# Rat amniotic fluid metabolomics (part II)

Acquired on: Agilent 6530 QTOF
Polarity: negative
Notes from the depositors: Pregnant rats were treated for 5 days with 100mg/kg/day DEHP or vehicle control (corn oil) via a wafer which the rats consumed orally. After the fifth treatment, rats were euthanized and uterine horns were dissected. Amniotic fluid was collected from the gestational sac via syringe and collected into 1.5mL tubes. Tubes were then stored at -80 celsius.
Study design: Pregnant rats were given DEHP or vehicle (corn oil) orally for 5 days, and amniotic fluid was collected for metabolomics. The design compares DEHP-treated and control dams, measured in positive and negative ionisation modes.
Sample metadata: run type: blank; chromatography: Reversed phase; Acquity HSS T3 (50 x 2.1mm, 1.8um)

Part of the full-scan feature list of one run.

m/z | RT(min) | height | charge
605.155 | 1.09 | 4.7e3 | -
247.041 | 1.09 | 2.2e3 | -
125.002 | 1.09 | 1.7e3 | -
168.023 | 1.09 | 1.6e3 | -
281.037 | 1.10 | 6.8e3 | -
148.981 | 1.10 | 3.6e3 | -
314.067 | 1.10 | 3.5e3 | -
401.957 | 1.10 | 1.6e3 | -
329.035 | 1.11 | 4.3e3 | 1
215.035 | 1.11 | 3.1e3 | -
205.034 | 1.11 | 1.7e3 | -
192.023 | 1.11 | 1.5e3 | -
111.010 | 1.13 | 2.5e3 | -
85.030 | 1.14 | 1.5e3 | -
308.093 | 1.15 | 2.5e3 | -
186.998 | 1.15 | 1.7e3 | -
226.012 | 1.16 | 2.3e3 | -
486.069 | 1.16 | 1.8e3 | 1
164.012 | 1.17 | 7.4e3 | -
187.994 | 1.17 | 5.8e3 | -
389.051 | 1.17 | 5.6e3 | 1
337.019 | 1.17 | 3.2e3 | 1
288.878 | 1.17 | 2.4e3 | -
495.021 | 1.17 | 2.3e3 | 1
298.008 | 1.17 | 2.1e3 | -
347.043 | 1.17 | 1.8e3 | -
295.034 | 1.17 | 1.7e3 | -
502.041 | 1.17 | 1.6e3 | -
196.023 | 1.18 | 9.4e3 | 1
280.064 | 1.18 | 8.1e3 | -
247.985 | 1.18 | 7.6e3 | -
218.065 | 1.18 | 3.1e3 | -
166.010 | 1.18 | 2.5e3 | -
308.096 | 1.18 | 2.3e3 | -
430.084 | 1.18 | 2.3e3 | -
290.875 | 1.18 | 2.1e3 | -
399.008 | 1.18 | 1.7e3 | -
480.056 | 1.18 | 1.6e3 | -
341.031 | 1.18 | 1.5e3 | -
488.048 | 1.18 | 1.4e3 | -
133.050 | 1.18 | 3.4e3 | -
331.089 | 1.18 | 2.2e3 | -
308.037 | 1.18 | 1.6e3 | -
115.004 | 1.22 | 2.6e3 | -
209.066 | 1.22 | 1.8e3 | -
88.041 | 1.23 | 2.3e3 | -
342.000 | 1.23 | 2.2e3 | -
263.027 | 1.23 | 1.5e3 | -
242.064 | 1.23 | 1.6e3 | -
160.061 | 1.24 | 6.6e3 | -
155.014 | 1.24 | 3.0e3 | -
218.990 | 1.24 | 1.9e3 | -
187.001 | 1.24 | 1.9e3 | -
374.117 | 1.24 | 1.8e3 | -
350.040 | 1.24 | 1.5e3 | -
208.975 | 1.25 | 4.5e3 | -
404.127 | 1.25 | 2.1e3 | -
306.013 | 1.25 | 1.4e3 | -
316.041 | 1.28 | 1.8e3 | -
174.976 | 1.28 | 7.5e3 | -
229.033 | 1.28 | 5.3e3 | -
240.024 | 1.28 | 2.8e3 | -
188.055 | 1.28 | 1.8e3 | -
399.096 | 1.28 | 1.6e3 | -
218.039 | 1.28 | 1.5e3 | -
360.067 | 1.28 | 1.5e3 | -
248.053 | 1.29 | 1.1e4 | 1
383.122 | 1.29 | 9.5e3 | 1
73.031 | 1.29 | 8.0e3 | -
238.025 | 1.29 | 7.5e3 | -
257.029 | 1.29 | 4.8e3 | -
320.075 | 1.29 | 4.6e3 | -
216.044 | 1.29 | 3.9e3 | -
185.008 | 1.29 | 3.6e3 | -
300.016 | 1.29 | 2.7e3 | -
176.975 | 1.29 | 2.5e3 | -
441.079 | 1.29 | 2.2e3 | 1
421.101 | 1.29 | 2.0e3 | -
99.010 | 1.29 | 2.0e3 | -
236.970 | 1.30 | 3.4e3 | -
219.080 | 1.33 | 4.2e3 | 1
463.150 | 1.33 | 3.1e3 | 1
341.034 | 1.33 | 2.5e3 | -
199.071 | 1.33 | 2.2e3 | -
283.041 | 1.33 | 2.1e3 | -
154.922 | 1.33 | 1.7e3 | -
260.025 | 1.34 | 6.3e3 | -
347.109 | 1.34 | 5.7e3 | -
357.050 | 1.34 | 2.4e3 | -
113.022 | 1.35 | 4.7e3 | -
96.965 | 1.35 | 3.8e3 | -
319.066 | 1.35 | 1.7e3 | -
161.044 | 1.36 | 8.0e3 | 1
201.044 | 1.37 | 5.0e3 | -
162.838 | 1.38 | 2.1e3 | -
187.002 | 1.39 | 2.9e3 | -
160.842 | 1.39 | 2.5e3 | -
342.001 | 1.39 | 1.8e3 | -
154.919 | 1.40 | 2.3e3 | -
269.021 | 1.40 | 1.4e3 | -
351.015 | 1.42 | 1.5e3 | -
269.085 | 1.43 | 2.2e3 | -
216.039 | 1.43 | 2.2e3 | -
257.080 | 1.43 | 1.8e3 | -
263.023 | 1.43 | 1.5e3 | -
133.050 | 1.44 | 5.3e3 | -
167.023 | 1.45 | 3.6e3 | -
351.071 | 1.45 | 1.5e3 | -
265.990 | 1.46 | 1.7e3 | -
199.033 | 1.46 | 1.5e3 | -
258.048 | 1.47 | 4.2e3 | -
201.052 | 1.47 | 4.1e3 | -
283.161 | 1.47 | 3.6e3 | 1
216.043 | 1.47 | 1.6e3 | -
547.329 | 1.48 | 9.8e3 | 1
231.135 | 1.48 | 6.1e3 | 1
258.045 | 1.48 | 4.7e3 | -
389.186 | 1.48 | 4.3e3 | 1
179.054 | 1.48 | 4.2e3 | -
226.074 | 1.48 | 3.6e3 | -
576.282 | 1.48 | 3.0e3 | 1
88.041 | 1.48 | 2.6e3 | -
239.021 | 1.48 | 2.3e3 | -
257.083 | 1.48 | 2.1e3 | -
311.134 | 1.48 | 2.0e3 | -
375.171 | 1.48 | 1.6e3 | -
315.046 | 1.48 | 1.4e3 | -
203.049 | 1.48 | 9.9e3 | 1
177.034 | 1.48 | 8.0e3 | -
245.063 | 1.48 | 6.5e3 | -
338.181 | 1.48 | 5.3e3 | 1
462.239 | 1.48 | 5.1e3 | 1
225.062 | 1.48 | 3.1e3 | -
297.118 | 1.48 | 2.9e3 | -
218.998 | 1.48 | 2.4e3 | -
310.140 | 1.48 | 2.4e3 | -
145.054 | 1.48 | 1.6e3 | -
351.149 | 1.48 | 1.6e3 | 1
303.052 | 1.49 | 2.5e3 | -
244.069 | 1.49 | 2.3e3 | -
102.957 | 1.49 | 1.6e3 | -
217.031 | 1.50 | 5.3e3 | -
242.100 | 1.50 | 3.3e3 | -
304.088 | 1.50 | 2.4e3 | -
250.025 | 1.50 | 2.1e3 | -
266.062 | 1.51 | 2.4e3 | -
174.076 | 1.51 | 1.6e3 | -
120.013 | 1.53 | 4.3e3 | -
260.045 | 1.53 | 3.7e3 | -
140.988 | 1.53 | 1.6e3 | -
216.047 | 1.54 | 1.5e3 | -
147.065 | 1.55 | 4.0e3 | -
345.134 | 1.55 | 2.3e3 | -
279.039 | 1.55 | 2.1e3 | -
309.086 | 1.55 | 1.8e3 | -
190.043 | 1.55 | 1.7e3 | -
256.116 | 1.56 | 5.8e3 | 1
222.044 | 1.56 | 3.8e3 | -
149.042 | 1.56 | 3.1e3 | -
205.034 | 1.56 | 2.1e3 | -
324.101 | 1.56 | 1.8e3 | -
199.030 | 1.56 | 1.6e3 | -
318.086 | 1.57 | 2.5e3 | -
232.998 | 1.57 | 2.0e3 | -
250.028 | 1.57 | 1.6e3 | -
283.102 | 1.58 | 2.9e3 | -
239.016 | 1.58 | 1.7e3 | -
247.039 | 1.58 | 4.2e3 | -
160.998 | 1.59 | 1.0e4 | -
162.994 | 1.59 | 5.9e3 | -
239.013 | 1.60 | 1.5e3 | -
163.986 | 1.61 | 2.1e3 | -
144.067 | 1.62 | 2.6e3 | -
389.050 | 1.63 | 1.5e3 | -
199.074 | 1.64 | 2.5e3 | -
982.990 | 1.64 | 1.7e3 | -
164.945 | 1.65 | 2.7e3 | -
165.037 | 1.65 | 1.5e3 | -
218.992 | 1.66 | 2.9e3 | -
128.052 | 1.66 | 2.6e3 | -
219.081 | 1.66 | 1.6e3 | -
140.989 | 1.66 | 1.6e3 | -
201.041 | 1.67 | 3.0e3 | -
154.999 | 1.67 | 2.7e3 | -
120.015 | 1.67 | 2.0e3 | -
111.009 | 1.68 | 2.6e3 | -
242.944 | 1.68 | 1.7e3 | -
187.028 | 1.68 | 5.2e3 | -
142.051 | 1.68 | 1.9e3 | -
327.091 | 1.71 | 2.9e3 | -
288.017 | 1.72 | 1.6e3 | -
167.021 | 1.73 | 1.6e3 | -
229.069 | 1.74 | 1.0e4 | 1
222.988 | 1.74 | 4.4e3 | -
232.998 | 1.74 | 2.9e3 | -
129.020 | 1.75 | 3.3e3 | -
219.076 | 1.75 | 1.8e3 | -
264.090 | 1.76 | 4.9e3 | 1
345.008 | 1.76 | 3.6e3 | -
348.048 | 1.76 | 1.9e3 | -
354.060 | 1.76 | 1.5e3 | -
85.029 | 1.76 | 1.4e3 | -
411.997 | 1.78 | 1.7e3 | -
287.913 | 1.80 | 2.9e3 | -
428.124 | 1.80 | 2.8e3 | 1
450.103 | 1.80 | 1.6e3 | -
303.050 | 1.81 | 3.3e3 | -
218.999 | 1.82 | 2.6e3 | -
340.105 | 1.82 | 2.4e3 | -
357.989 | 1.82 | 1.5e3 | -
312.102 | 1.83 | 8.2e3 | -
219.999 | 1.83 | 7.6e3 | -
197.054 | 1.83 | 3.9e3 | -
258.023 | 1.83 | 2.3e3 | -
403.033 | 1.83 | 1.7e3 | -
588.079 | 1.83 | 1.6e3 | -
279.991 | 1.83 | 7.6e3 | -
411.057 | 1.83 | 6.0e3 | 1
198.018 | 1.83 | 5.6e3 | -
256.032 | 1.83 | 5.1e3 | 1
345.072 | 1.83 | 4.9e3 | 1
285.916 | 1.83 | 4.6e3 | -
401.037 | 1.83 | 3.6e3 | -
250.075 | 1.83 | 2.4e3 | 1
359.052 | 1.83 | 1.6e3 | -
409.985 | 1.83 | 1.5e3 | -
344.074 | 1.84 | 7.8e3 | -
410.993 | 1.84 | 7.2e3 | 1
526.110 | 1.84 | 4.6e3 | 1
405.047 | 1.84 | 4.3e3 | 1
520.093 | 1.84 | 3.3e3 | -
345.003 | 1.84 | 3.0e3 | -
365.077 | 1.84 | 2.2e3 | 1
463.023 | 1.84 | 2.0e3 | -
249.940 | 1.84 | 1.5e3 | -
703.126 | 1.84 | 1.4e3 | -
536.065 | 1.85 | 3.6e3 | 1
131.035 | 1.85 | 3.0e3 | -
285.985 | 1.85 | 2.3e3 | -
395.018 | 1.85 | 2.3e3 | -
473.034 | 1.85 | 1.5e3 | -
272.057 | 1.86 | 7.4e3 | 1
290.001 | 1.86 | 4.7e3 | 1
296.018 | 1.86 | 3.7e3 | -
340.028 | 1.86 | 1.4e3 | -
344.998 | 1.91 | 2.9e3 | -
146.982 | 1.92 | 5.3e3 | -
181.036 | 1.92 | 3.2e3 | -
247.036 | 1.92 | 2.0e3 | -
157.012 | 1.93 | 6.9e3 | -
208.971 | 1.93 | 2.2e3 | -
148.980 | 1.93 | 1.8e3 | -
224.998 | 1.93 | 1.4e3 | -
215.042 | 1.95 | 2.9e3 | -
201.038 | 1.96 | 6.7e3 | 1
269.088 | 1.98 | 2.2e3 | -
164.939 | 1.99 | 3.1e3 | -
967.003 | 1.99 | 1.9e3 | -
982.990 | 2.01 | 1.8e3 | -
463.231 | 2.02 | 7.1e3 | 1
274.001 | 2.02 | 1.7e3 | -
131.035 | 2.03 | 4.2e3 | -
274.004 | 2.03 | 1.8e3 | -
255.044 | 2.03 | 1.6e3 | -
164.941 | 2.04 | 3.1e3 | -
180.053 | 2.05 | 2.9e3 | -
145.051 | 2.06 | 4.3e3 | -
227.999 | 2.07 | 2.5e3 | -
257.073 | 2.07 | 2.1e3 | -
248.964 | 2.08 | 1.5e3 | -
456.258 | 2.08 | 3.0e3 | 1
347.110 | 2.08 | 2.4e3 | -
359.111 | 2.08 | 2.0e3 | 1
189.066 | 2.09 | 1.7e3 | -
385.125 | 2.10 | 1.6e3 | -
227.053 | 2.11 | 5.1e3 | -
305.054 | 2.11 | 2.4e3 | -
217.030 | 2.11 | 1.6e3 | -
160.842 | 2.11 | 1.5e3 | -
246.008 | 2.12 | 9.0e3 | -
174.060 | 2.12 | 1.5e3 | -
141.017 | 2.13 | 2.6e3 | -
253.070 | 2.14 | 2.6e3 | -
218.988 | 2.15 | 5.0e3 | 1
190.051 | 2.15 | 2.5e3 | -
275.065 | 2.15 | 2.0e3 | -
207.077 | 2.16 | 6.0e3 | 1
227.998 | 2.16 | 3.5e3 | -
373.125 | 2.17 | 4.8e3 | 1
347.109 | 2.17 | 3.8e3 | -
245.001 | 2.17 | 2.2e3 | -
303.083 | 2.17 | 2.2e3 | -
181.036 | 2.18 | 1.1e4 | -
293.056 | 2.18 | 7.4e3 | 1
116.044 | 2.18 | 4.5e3 | -
257.078 | 2.18 | 1.9e3 | -
295.096 | 2.18 | 1.6e3 | -
117.053 | 2.19 | 2.3e3 | -
384.047 | 2.20 | 1.5e3 | -
348.072 | 2.21 | 2.4e3 | -
394.074 | 2.22 | 2.0e3 | 1
183.027 | 2.23 | 6.9e3 | -
179.053 | 2.23 | 1.6e3 | -
172.999 | 2.24 | 4.1e3 | -
244.999 | 2.24 | 2.4e3 | -
365.135 | 2.25 | 2.4e3 | -
283.068 | 2.26 | 2.6e3 | -
218.984 | 2.26 | 2.1e3 | -
232.012 | 2.26 | 1.9e3 | -
197.067 | 2.28 | 5.9e3 | 1
164.935 | 2.32 | 2.9e3 | -
180.972 | 2.33 | 2.2e3 | -
224.998 | 2.33 | 1.5e3 | -
242.944 | 2.33 | 3.1e3 | -
342.017 | 2.33 | 1.6e3 | -
277.060 | 2.34 | 2.6e3 | -
516.719 | 2.34 | 2.1e3 | 2
102.957 | 2.36 | 1.5e3 | -
166.045 | 2.38 | 1.6e3 | -
275.056 | 2.39 | 2.8e3 | -
144.066 | 2.40 | 1.5e3 | -
362.017 | 2.41 | 2.2e3 | -
338.056 | 2.41 | 1.7e3 | -
284.010 | 2.43 | 3.5e3 | -
293.058 | 2.43 | 2.2e3 | -
147.050 | 2.44 | 2.6e3 | -
309.109 | 2.44 | 2.4e3 | 1
290.015 | 2.44 | 2.2e3 | -
293.055 | 2.44 | 2.3e3 | -
109.030 | 2.44 | 2.0e3 | -
245.114 | 2.45 | 8.7e3 | 1
481.091 | 2.45 | 3.2e3 | 1
538.193 | 2.45 | 2.5e3 | -
422.157 | 2.45 | 1.9e3 | -
425.215 | 2.45 | 1.7e3 | -
295.042 | 2.45 | 1.6e3 | -
376.047 | 2.45 | 1.6e3 | -
300.046 | 2.46 | 5.4e3 | -
276.084 | 2.46 | 3.6e3 | -
290.018 | 2.46 | 2.2e3 | -
600.164 | 2.46 | 2.1e3 | 1
471.066 | 2.46 | 1.6e3 | -
532.177 | 2.47 | 2.7e3 | 1
87.045 | 2.47 | 1.9e3 | -
409.095 | 2.47 | 1.7e3 | -
294.030 | 2.48 | 9.0e3 | -
564.194 | 2.48 | 7.9e3 | 1
413.103 | 2.48 | 7.8e3 | 1
260.060 | 2.48 | 6.9e3 | 1
712.219 | 2.48 | 6.8e3 | 1
419.119 | 2.48 | 6.0e3 | 1
445.121 | 2.48 | 2.4e3 | -
177.033 | 2.48 | 2.0e3 | -
403.074 | 2.48 | 1.9e3 | -
419.047 | 2.48 | 1.7e3 | -
329.149 | 2.48 | 1.6e3 | 1
131.035 | 2.49 | 3.8e3 | -
200.048 | 2.49 | 1.9e3 | -
344.129 | 2.49 | 1.7e3 | -
429.076 | 2.49 | 1.6e3 | 1
218.995 | 2.49 | 2.3e3 | -
59.015 | 2.49 | 1.9e3 | -
185.042 | 2.50 | 1.8e3 | -
206.995 | 2.51 | 2.4e3 | -
141.016 | 2.51 | 1.6e3 | -
355.037 | 2.52 | 2.1e3 | -
204.981 | 2.53 | 4.7e3 | -
164.938 | 2.54 | 2.4e3 | -
218.990 | 2.54 | 2.1e3 | -
129.020 | 2.54 | 1.9e3 | -
195.051 | 2.55 | 1.5e3 | -
201.035 | 2.56 | 2.1e3 | -
317.125 | 2.56 | 1.8e3 | 1
96.962 | 2.57 | 1.5e3 | -
277.049 | 2.57 | 1.4e3 | -
253.043 | 2.58 | 2.3e3 | -
344.999 | 2.58 | 2.2e3 | -
275.024 | 2.58 | 2.0e3 | -
293.056 | 2.58 | 1.8e3 | -
285.053 | 2.59 | 3.1e3 | 1
343.067 | 2.60 | 2.4e3 | -
216.981 | 2.62 | 1.6e3 | -
371.120 | 2.63 | 1.4e3 | -
698.321 | 2.64 | 5.0e3 | 1
317.066 | 2.64 | 2.9e3 | -
218.983 | 2.69 | 2.1e3 | -
148.980 | 2.70 | 1.7e3 | -
248.961 | 2.70 | 1.4e3 | -
464.216 | 2.72 | 4.2e3 | 1
486.197 | 2.72 | 1.4e3 | 1
168.030 | 2.74 | 4.3e3 | -
146.983 | 2.76 | 4.6e3 | -
201.038 | 2.76 | 3.7e3 | -
131.035 | 2.77 | 2.5e3 | -
102.957 | 2.78 | 2.0e3 | -
157.012 | 2.79 | 5.5e3 | -
309.108 | 2.79 | 3.1e3 | -
227.998 | 2.79 | 3.5e3 | -
248.960 | 2.82 | 1.7e3 | -
242.944 | 2.83 | 3.8e3 | -
